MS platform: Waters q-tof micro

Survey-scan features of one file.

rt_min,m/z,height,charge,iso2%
6.60,781.574,3.3e3,-,-
6.60,656.628,1.6e3,1,-
6.61,673.573,2.7e3,-,-
6.61,761.641,1.6e3,-,-
6.61,656.637,1.4e3,1,-
6.61,1026.787,3.5e3,1,33
6.61,338.342,3.0e3,-,-
6.61,1078.823,4.2e3,1,19
6.61,642.604,1.4e3,1,-
6.61,896.711,1.4e3,-,-
6.62,647.556,4.1e3,1,-
6.62,663.533,4.5e3,1,18
6.62,951.763,3.6e3,1,-
6.62,936.668,1.6e3,1,-
6.63,874.719,1.1e4,-,-
6.63,868.680,6.6e3,1,-
6.63,894.695,6.5e3,1,14
6.63,950.759,5.5e3,-,-
6.63,925.744,3.5e3,-,-
6.63,686.640,2.6e3,1,-
6.64,962.681,2.0e3,-,-
6.64,1052.807,1.1e4,1,23
6.64,664.663,2.1e3,1,-
6.64,635.656,1.8e3,-,-
6.64,692.702,1.4e3,-,-
6.65,689.569,2.4e3,-,-
6.65,895.689,1.6e3,1,-
6.65,869.744,1.5e3,-,-
6.66,832.700,7.2e3,1,20
6.66,634.650,2.9e3,-,-
6.66,186.224,1.4e3,-,-
6.66,817.611,1.6e3,-,-
6.66,998.758,1.5e3,1,-
6.67,741.602,6.7e3,1,-
6.67,705.544,3.1e3,1,18
6.67,708.514,2.3e3,-,-
6.67,736.646,9.8e3,1,-
6.67,757.577,9.0e3,1,25
6.67,684.614,3.4e3,1,-
6.67,710.631,1.1e4,1,-
6.67,777.671,1.7e3,-,-
6.67,751.656,1.6e3,-,-
6.68,731.561,8.3e3,1,25
6.68,715.589,7.3e3,1,13
6.68,1024.768,2.7e3,1,-
6.68,714.611,2.0e3,-,-
6.68,857.676,1.9e3,-,-
6.68,818.681,1.6e3,-,-
6.68,865.716,2.5e3,1,42
6.68,878.819,3.0e3,1,-
6.68,716.611,1.5e3,-,-
6.69,638.647,5.2e3,-,-
6.69,856.680,2.7e3,-,-
6.69,712.636,1.8e3,-,-
6.69,676.600,1.7e3,1,-
6.69,658.650,5.5e3,1,-
6.69,676.659,4.1e3,1,11
6.69,714.618,3.7e3,-,-
6.69,818.697,2.6e3,1,-
6.69,698.643,7.2e3,1,12
6.69,660.632,3.4e3,1,-
6.70,760.584,2.2e3,1,-
6.70,639.649,1.9e3,-,-
6.70,847.708,1.4e3,-,-
6.71,762.662,4.0e3,-,-
6.71,102.128,3.0e3,-,-
6.71,1078.826,2.8e3,1,-
6.72,783.592,5.3e3,1,-
6.72,708.509,2.4e3,-,-
6.72,767.618,3.3e3,1,19
6.72,760.582,2.0e3,-,-
6.72,1005.798,1.6e3,-,-
6.72,763.667,3.4e3,-,-
6.72,738.662,2.1e3,-,-
6.72,803.689,1.5e3,-,-
6.73,764.669,2.9e3,-,-
6.73,1051.783,1.4e3,-,-
6.73,1024.774,1.7e3,1,-
6.75,550.592,2.4e3,1,-
6.75,852.645,2.2e3,-,-
6.75,1050.793,2.1e3,-,-
6.75,694.684,6.8e3,1,-
6.75,676.652,2.1e3,-,-
6.75,723.739,1.4e3,1,-
6.76,912.741,4.0e3,1,-
6.76,898.721,1.4e3,-,-
6.76,924.745,3.3e3,1,-
6.76,857.699,1.4e3,-,-
6.77,326.380,1.7e3,-,-
6.78,1000.772,3.0e3,1,-
6.78,722.511,1.7e3,-,-
6.78,871.637,2.3e3,1,-
6.78,855.663,2.2e3,1,-
6.78,840.724,2.1e3,-,-
6.79,1054.821,4.5e3,1,19
6.79,862.713,2.6e3,-,-
6.79,783.591,2.4e3,-,-
6.79,859.624,2.1e3,1,-
6.79,809.606,1.8e3,1,-
6.79,701.417,1.4e3,-,-
6.80,789.678,2.3e3,-,-
6.80,838.692,1.6e3,1,-
6.80,833.607,2.5e3,1,51
6.81,860.711,7.2e3,-,-
6.81,856.679,1.5e3,-,-
6.81,812.674,2.1e3,1,33
6.81,886.727,6.9e3,1,25
6.81,1078.817,2.1e3,1,-
6.81,817.627,1.8e3,1,-
6.82,861.718,2.8e3,-,-
6.82,858.730,2.6e3,1,-
6.82,990.796,1.6e3,-,-
6.83,678.677,1.1e4,1,17
6.83,974.763,2.2e3,1,-
6.84,699.056,4.8e3,-,-
6.84,338.349,1.6e3,-,-
6.85,771.574,7.1e3,1,-
6.85,754.693,6.3e3,1,17
6.85,698.870,3.7e3,1,-
6.85,729.668,2.3e3,-,-
6.85,699.565,1.5e3,-,-
6.85,950.759,2.9e3,1,-
6.85,858.739,2.6e3,-,-
6.85,1016.800,2.2e3,1,-
6.85,750.661,2.2e3,1,-
6.85,951.756,1.8e3,-,-
6.85,1016.814,1.7e3,1,-
6.86,755.698,3.2e3,-,-
6.86,815.691,1.7e3,-,-
6.86,858.727,3.0e3,-,-
6.87,724.647,2.7e3,-,-
6.87,790.685,1.4e3,-,-
6.87,832.716,5.8e3,1,-
6.88,696.696,3.5e3,1,-
6.88,1081.842,1.7e3,1,-
6.88,793.631,1.4e3,1,-
6.88,788.674,6.8e3,-,-
6.88,920.314,3.2e3,1,85
6.89,710.714,1.1e4,1,9
6.89,690.617,9.8e3,1,21
6.89,921.310,2.8e3,-,-
6.90,789.677,4.1e3,1,23
6.90,721.509,2.9e3,-,-
6.90,197.081,1.8e3,-,-
6.90,887.692,9.0e3,1,17
6.90,901.647,3.5e3,-,-
6.90,885.677,3.2e3,1,-
6.90,910.763,1.9e3,-,-
6.90,976.774,7.0e3,1,-
6.90,1002.791,3.1e3,1,-
6.92,1028.803,3.5e3,1,-
6.92,721.498,2.1e3,-,-
6.93,922.724,3.9e3,-,-
6.93,845.673,1.4e3,-,-
6.93,948.739,3.5e3,1,-
6.94,1054.822,4.9e3,1,-
6.94,686.642,4.6e3,-,-
6.94,819.642,2.7e3,1,-
6.94,836.625,2.4e3,-,-
6.94,664.453,1.9e3,-,-
6.94,186.223,1.5e3,-,-
6.94,646.648,3.7e3,1,-
6.94,664.660,2.4e3,1,-
6.94,702.612,2.2e3,-,-
6.94,701.608,2.1e3,-,-
6.94,855.718,1.7e3,1,-
6.95,835.618,3.6e3,-,-
6.95,819.652,2.7e3,1,30
6.95,687.644,2.7e3,1,-
6.95,722.712,2.0e3,1,-
6.95,704.610,1.5e3,-,-
6.95,952.773,1.0e4,1,18
6.95,708.509,2.8e3,1,-
6.95,717.579,2.2e3,1,-
6.95,722.670,1.7e3,1,-
6.95,743.597,1.5e3,-,-
6.95,727.618,1.4e3,-,-
6.95,814.690,3.7e3,1,36
6.96,696.648,1.6e3,-,-
6.96,950.757,5.2e3,1,-
6.96,793.633,3.0e3,1,-
6.96,871.730,1.8e3,1,-
6.96,887.706,1.7e3,-,-
6.96,829.704,1.4e3,1,-
6.97,809.607,4.0e3,1,27
6.97,703.579,3.1e3,-,-
6.97,789.678,2.4e3,1,-
6.97,898.752,1.6e3,-,-
6.97,1000.767,1.4e3,1,-
6.98,923.735,3.8e3,-,-
6.98,1080.836,2.9e3,1,-
6.98,848.724,1.8e3,1,-
6.98,367.336,1.5e3,-,-
6.98,912.686,1.4e3,-,-
6.99,633.577,2.0e3,-,-
6.99,896.710,7.3e3,1,18
6.99,964.697,2.0e3,1,20
6.99,938.702,1.6e3,1,-
6.99,922.727,5.6e3,-,-
7.00,703.605,1.4e3,-,-
